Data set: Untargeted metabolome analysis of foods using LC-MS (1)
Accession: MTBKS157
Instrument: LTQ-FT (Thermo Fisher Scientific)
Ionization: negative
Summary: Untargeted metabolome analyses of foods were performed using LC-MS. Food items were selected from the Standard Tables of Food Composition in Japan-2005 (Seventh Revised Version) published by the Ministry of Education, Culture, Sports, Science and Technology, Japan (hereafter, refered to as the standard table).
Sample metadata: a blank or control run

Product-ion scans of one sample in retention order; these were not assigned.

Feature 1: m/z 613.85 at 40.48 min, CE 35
[199.91:163]  [252.99:288]  [337.91:358]  [437.98:253]  [505.19:326]  [516.73:166]  [542.31:298]  [552.49:999]  [566.97:905]  [569.95:372]  [595.18:817]  [604.51:427]  [613.78:177]

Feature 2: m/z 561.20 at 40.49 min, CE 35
[455.20:464]  [476.64:436]  [492.86:188]  [507.41:313]  [515.03:543]  [516.61:514]  [517.42:253]  [528.42:409]  [533.15:178]  [537.85:317]  [542.95:999]  [551.77:276]  [552.60:184]  [560.89:176]

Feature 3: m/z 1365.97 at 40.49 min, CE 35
[1105.74:999]  [1205.84:574]  [1308.52:859]

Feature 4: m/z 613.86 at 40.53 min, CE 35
[378.03:204]  [467.88:456]  [528.83:307]  [542.13:542]  [567.84:999]  [575.02:263]  [577.06:535]  [578.07:346]  [583.48:410]  [589.65:236]  [591.38:427]  [596.05:315]  [604.39:552]  [613.78:192]

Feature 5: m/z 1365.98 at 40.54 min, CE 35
[1005.86:710]  [1105.78:553]  [1205.84:999]

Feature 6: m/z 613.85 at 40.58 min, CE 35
[444.86:342]  [523.09:214]  [523.81:157]  [527.78:466]  [551.87:340]  [553.77:201]  [556.99:187]  [567.70:509]  [569.14:736]  [569.79:508]  [581.50:240]  [594.33:409]  [596.80:999]  [604.55:854]

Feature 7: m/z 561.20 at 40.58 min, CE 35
[374.96:263]  [431.61:307]  [435.43:249]  [445.57:182]  [448.95:190]  [498.05:636]  [503.53:214]  [507.88:263]  [515.07:951]  [528.99:199]  [531.94:190]  [542.11:423]  [542.93:999]  [551.72:999]

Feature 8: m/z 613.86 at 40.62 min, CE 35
[426.74:146]  [461.95:164]  [518.92:326]  [524.15:121]  [540.13:576]  [553.35:271]  [559.42:861]  [567.90:337]  [577.24:490]  [585.58:250]  [594.90:331]  [596.00:181]  [596.87:999]  [604.55:428]

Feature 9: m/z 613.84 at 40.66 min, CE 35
[425.17:132]  [459.39:180]  [498.15:437]  [531.55:179]  [536.22:95]  [549.56:77]  [568.04:313]  [581.42:219]  [582.17:157]  [585.94:999]  [589.16:73]  [596.26:234]  [596.92:129]  [604.39:205]

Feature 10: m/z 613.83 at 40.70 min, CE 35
[305.93:277]  [542.74:198]  [546.27:250]  [563.38:200]  [566.52:241]  [567.91:651]  [578.17:730]  [585.83:178]  [595.54:496]  [598.21:279]  [599.01:329]  [604.38:999]  [605.32:426]  [613.59:324]

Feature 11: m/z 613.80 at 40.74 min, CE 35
[336.15:129]  [344.13:189]  [443.09:200]  [467.61:240]  [488.09:85]  [498.88:148]  [525.85:94]  [538.04:87]  [567.53:999]  [569.91:203]  [578.30:63]  [584.49:88]  [595.84:646]  [604.45:106]

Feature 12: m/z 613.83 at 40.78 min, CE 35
[317.14:246]  [380.90:320]  [382.04:159]  [484.17:307]  [543.10:167]  [564.97:512]  [567.18:440]  [567.96:999]  [569.59:234]  [577.28:202]  [584.81:253]  [585.83:220]  [592.47:254]  [595.33:271]
